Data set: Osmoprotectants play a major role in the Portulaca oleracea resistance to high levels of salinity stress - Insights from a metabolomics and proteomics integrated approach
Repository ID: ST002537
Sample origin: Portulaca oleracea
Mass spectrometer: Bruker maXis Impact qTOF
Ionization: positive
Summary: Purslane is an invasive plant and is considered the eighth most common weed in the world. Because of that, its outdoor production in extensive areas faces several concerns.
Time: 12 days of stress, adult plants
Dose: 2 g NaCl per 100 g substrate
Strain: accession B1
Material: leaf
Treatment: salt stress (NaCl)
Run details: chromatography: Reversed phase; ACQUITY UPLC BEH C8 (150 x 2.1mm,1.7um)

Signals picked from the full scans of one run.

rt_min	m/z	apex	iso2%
1.17	338.266	8.4e2	-
1.18	756.449	1.7e3	-
1.18	1275.710	1.2e3	-
1.18	1282.387	1.1e3	-
1.18	922.533	1.0e3	-
1.18	315.156	1.0e3	-
1.18	309.207	8.7e2	-
1.18	936.547	1.8e3	-
1.18	1282.053	1.5e3	-
1.18	343.295	1.4e3	-
1.18	911.494	1.2e3	-
1.18	372.319	1.2e3	-
1.18	298.274	1.1e3	-
1.18	424.363	1.0e3	-
1.18	941.504	9.7e2	-
1.18	957.031	8.4e2	-
1.18	906.541	8.2e2	-
1.19	343.227	2.0e3	-
1.19	468.390	1.5e3	-
1.19	1277.379	1.3e3	-
1.19	790.494	9.9e2	-
1.19	795.442	9.7e2	-
1.19	720.188	9.4e2	-
1.19	897.142	8.8e2	-
1.20	1276.043	2.0e3	-
1.20	726.435	1.7e3	-
1.20	294.211	1.2e3	-
1.20	958.287	8.9e2	-
1.21	307.225	1.1e3	-
1.22	518.325	1.6e3	-
1.22	561.378	1.4e3	-
1.22	347.219	1.3e3	-
1.22	1370.099	1.2e3	-
1.22	436.280	1.1e3	-
1.22	868.121	9.3e2	-
1.22	1370.430	8.9e2	-
1.23	1018.560	2.0e3	-
1.23	1023.069	1.7e3	-
1.23	515.320	1.4e3	-
1.23	1277.046	1.3e3	-
1.23	1019.313	1.2e3	-
1.23	1024.059	1.2e3	-
1.23	431.245	1.1e3	-
1.23	778.564	1.0e3	-
1.23	727.438	1.0e3	-
1.23	335.257	1.0e3	-
1.23	1043.830	9.4e2	-
1.23	583.412	9.0e2	-
1.23	512.415	8.6e2	-
1.23	325.238	8.6e2	-
1.23	739.537	8.6e2	-
1.23	371.102	8.4e2	-
1.23	874.517	8.0e2	-
1.23	1369.765	1.9e3	-
1.23	570.385	1.9e3	-
1.23	1022.816	1.7e3	-
1.23	815.251	1.3e3	-
1.23	545.384	1.2e3	-
1.23	497.310	1.0e3	-
1.23	1018.308	1.0e3	-
1.23	1044.083	9.7e2	-
1.23	543.366	9.3e2	-
1.23	723.430	8.3e2	-
1.24	705.419	1.5e3	-
1.24	761.484	1.4e3	-
1.25	1385.774	1.7e3	-
1.25	674.460	1.4e3	-
1.25	639.388	8.1e2	-
1.26	295.226	2.1e3	-
1.26	372.346	1.5e3	-
1.26	359.316	1.0e3	-
1.27	832.068	1.2e3	-
1.27	800.515	1.1e3	-
1.27	781.058	9.6e2	-
1.27	1023.816	8.8e2	-
1.28	309.241	2.2e3	-
1.28	349.235	1.5e3	-
1.28	795.426	1.4e3	-
1.28	729.452	1.4e3	-
1.28	371.227	9.5e2	-
1.28	731.467	9.5e2	-
1.28	549.406	9.0e2	-
1.28	838.600	8.6e2	-
1.28	1040.584	1.4e3	-
1.28	555.292	1.4e3	-
1.28	403.232	1.1e3	-
1.28	297.241	9.2e2	-
1.28	1387.112	8.2e2	-
1.29	1039.333	1.4e3	-
1.29	297.879	1.4e3	-
1.29	406.329	8.9e2	-
1.29	812.507	8.8e2	-
1.29	452.393	8.1e2	-
1.30	383.258	2.0e3	-
1.30	1386.777	1.1e3	-
1.31	641.418	1.5e3	-
1.31	355.285	1.2e3	-
1.31	378.900	8.7e2	-
1.31	867.623	8.3e2	-
1.32	520.340	2.2e3	-
1.32	722.458	1.1e3	-
1.32	700.453	8.8e2	-
1.33	657.392	1.3e3	-
1.33	632.407	1.1e3	-
1.33	926.162	9.8e2	-
1.33	433.331	8.4e2	-
1.33	331.217	1.8e3	-
1.33	838.528	8.0e2	-
1.34	733.393	1.3e3	-
1.34	763.458	9.8e2	-
1.34	424.896	8.3e2	-
1.35	447.230	1.5e3	-
1.35	987.607	1.4e3	-
1.35	315.157	1.2e3	-
1.35	816.928	9.3e2	-
1.35	809.579	8.8e2	-
1.35	955.184	8.2e2	-
1.36	840.546	1.3e3	-
1.36	408.265	9.8e2	-
1.36	725.564	8.9e2	-
1.37	706.463	1.9e3	-
1.37	732.478	1.8e3	-
1.37	616.409	1.6e3	-
1.37	367.263	1.5e3	-
1.37	372.320	9.8e2	-
1.37	372.886	8.6e2	-
1.38	991.559	1.2e3	-
1.38	986.602	1.5e3	-
1.38	751.456	1.0e3	-
1.38	839.100	8.8e2	-
1.38	349.252	8.8e2	-
1.38	782.474	8.6e2	-
1.38	845.498	8.4e2	-
1.39	400.378	1.2e3	-
1.39	776.510	1.1e3	-
1.39	841.549	8.9e2	-
1.40	496.340	1.9e3	-
1.40	743.437	1.7e3	-
1.40	814.522	1.6e3	-
1.40	329.005	1.5e3	-
1.40	567.417	1.2e3	-
1.40	984.203	8.8e2	-
1.40	703.471	8.7e2	-
1.41	738.477	1.3e3	-
1.41	415.265	1.0e3	-
1.41	671.371	9.8e2	-
1.41	1111.450	8.6e2	-
1.42	375.268	2.0e3	-
1.42	489.807	9.7e2	-
1.42	744.486	9.4e2	-
1.43	1333.540	1.6e3	-
1.43	1333.341	1.4e3	-
1.43	582.406	1.2e3	-
1.43	1333.139	1.1e3	-
1.43	1333.740	1.1e3	-
1.43	831.588	1.0e3	-
1.43	838.597	8.1e2	-
1.43	522.355	1.8e3	-
1.43	702.469	1.3e3	-
1.43	650.439	1.1e3	-
1.43	293.284	9.1e2	-
1.43	1333.938	8.5e2	-
1.44	631.435	1.2e3	-
1.45	826.523	1.6e3	-
1.45	436.279	8.5e2	-
1.46	784.475	1.9e3	-
1.46	714.474	1.2e3	-
1.47	748.474	1.7e3	-
1.47	719.436	1.2e3	-
1.47	968.593	1.2e3	-
1.47	973.549	8.3e2	-
1.48	822.536	1.9e3	-
1.48	369.384	1.1e3	-
1.48	614.481	8.8e2	-
1.48	790.522	1.6e3	-
1.48	733.451	1.5e3	-
1.48	728.494	8.6e2	-
1.49	1222.990	8.7e2	-
1.50	510.355	1.3e3	-
1.50	1521.968	1.3e3	-
1.50	827.493	1.3e3	-
1.50	471.795	1.0e3	-
1.50	604.835	9.4e2	-
1.50	375.268	9.0e2	-
1.50	496.419	8.3e2	-
1.51	845.480	1.5e3	-
1.51	681.493	9.7e2	-
1.51	855.623	8.8e2	-
1.51	791.526	8.4e2	-
1.52	549.407	1.3e3	-
1.52	816.538	1.2e3	-
1.52	680.483	1.1e3	-
1.52	473.830	9.6e2	-
1.52	297.241	8.2e2	-
1.53	743.434	1.5e3	-
1.53	678.470	1.4e3	-
1.53	809.576	1.1e3	-
1.53	315.155	9.5e2	-
1.53	570.455	9.0e2	-
1.53	438.379	1.2e3	-
